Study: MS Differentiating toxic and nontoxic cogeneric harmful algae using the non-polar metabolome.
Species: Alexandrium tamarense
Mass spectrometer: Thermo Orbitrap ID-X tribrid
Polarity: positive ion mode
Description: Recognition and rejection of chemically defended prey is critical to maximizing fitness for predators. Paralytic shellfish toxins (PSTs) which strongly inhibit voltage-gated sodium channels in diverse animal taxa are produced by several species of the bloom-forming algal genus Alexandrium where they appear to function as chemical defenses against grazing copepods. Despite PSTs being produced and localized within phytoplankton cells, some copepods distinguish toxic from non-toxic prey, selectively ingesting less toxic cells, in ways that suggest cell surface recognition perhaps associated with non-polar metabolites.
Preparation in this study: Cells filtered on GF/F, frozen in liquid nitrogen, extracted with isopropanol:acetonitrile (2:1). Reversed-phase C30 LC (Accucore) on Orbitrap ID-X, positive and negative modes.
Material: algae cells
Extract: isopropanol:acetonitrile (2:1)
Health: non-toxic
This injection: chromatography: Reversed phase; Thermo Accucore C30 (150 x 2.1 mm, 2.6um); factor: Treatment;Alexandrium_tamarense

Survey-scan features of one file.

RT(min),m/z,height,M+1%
3.85,200.276,7.4e5,-
3.86,173.448,2.9e6,-
3.86,1611.691,9.0e5,186
3.86,1783.943,6.5e5,-
3.87,764.544,3.0e6,41
3.87,1622.182,2.5e6,82
3.87,692.531,1.8e6,-
3.87,1609.185,1.6e6,121
3.87,1500.169,1.5e6,100
3.88,396.420,2.7e6,30
3.88,446.420,1.3e6,-
3.88,829.639,1.0e6,-
3.88,828.635,1.0e6,-
3.88,1851.228,5.5e5,-
3.89,798.587,9.2e5,-
3.90,698.499,3.4e6,54
3.90,1481.069,2.4e6,92
3.90,840.634,1.5e6,38
3.90,782.593,6.7e5,-
3.90,429.394,5.5e5,-
3.90,831.571,4.2e5,-
3.91,745.502,2.0e6,46
3.91,768.578,1.8e6,36
3.91,726.530,1.5e6,38
3.91,728.567,1.4e6,55
3.91,928.636,1.1e6,-
3.91,939.512,7.8e5,47
3.91,718.546,7.3e5,-
3.92,683.465,1.2e6,70
3.92,769.564,5.6e5,-
3.92,852.677,3.6e5,-
3.93,706.541,2.7e6,41
3.93,726.588,1.5e6,33
3.93,768.562,1.3e6,53
3.93,767.484,1.2e6,-
3.93,618.476,7.2e5,-
3.94,858.645,9.1e5,62
3.94,588.499,6.6e5,34
3.94,790.561,5.5e5,-
3.94,1626.127,4.5e5,59
3.94,690.509,4.0e5,-
3.95,1579.067,7.9e5,97
3.95,940.687,3.3e5,93
3.96,1651.111,1.4e6,101
3.96,772.573,8.1e5,-
3.96,816.635,4.4e5,71
3.96,872.604,4.4e5,78
3.96,904.651,4.1e5,-
3.97,862.604,2.1e6,56
3.97,987.602,1.4e6,68
3.97,924.692,9.1e5,51
3.97,802.583,7.7e5,54
3.97,1656.067,6.1e5,122
3.97,844.593,4.8e5,-
3.97,516.462,3.1e6,34
3.97,471.404,2.2e6,29
3.97,488.431,1.9e6,34
3.97,558.509,9.0e5,33
3.97,953.563,6.0e5,61
3.97,644.492,4.6e5,33
3.97,922.677,3.7e5,69
3.98,895.844,1.1e6,68
3.98,861.510,5.8e5,56
3.98,493.386,5.6e5,-
3.98,734.557,3.6e5,48
3.99,752.567,2.8e6,47
3.99,562.504,8.4e5,39
3.99,923.517,3.4e5,62
4.00,469.484,1.8e6,32
4.00,498.536,1.6e6,27
4.00,936.991,1.5e6,76
4.00,919.558,1.1e6,58
4.00,522.597,7.9e5,35
4.00,1453.072,7.4e5,122
4.00,774.549,5.0e5,58
4.00,540.583,4.7e5,28
4.00,1241.986,4.6e5,83
4.00,963.509,4.4e5,73
4.00,951.006,4.2e5,82
4.00,1042.648,3.7e5,-
4.00,483.500,3.7e5,-
4.00,1790.406,3.5e5,129
4.01,786.588,2.3e6,52
4.01,1365.967,2.3e6,90
4.01,447.429,2.2e6,29
4.01,815.724,1.2e6,62
4.01,871.868,1.1e6,54
4.01,654.509,8.4e5,43
4.01,794.578,6.8e5,65
4.01,1296.307,3.6e5,82
4.01,762.781,3.4e5,75
4.01,808.570,3.3e5,73
4.02,860.588,1.8e6,58
4.02,1007.873,8.3e5,60
4.02,1640.144,4.4e5,87
4.02,985.891,3.9e5,54
4.02,1387.948,3.2e5,87
4.03,1028.632,5.7e5,71
4.03,606.509,3.4e5,-
4.04,842.650,1.7e6,55
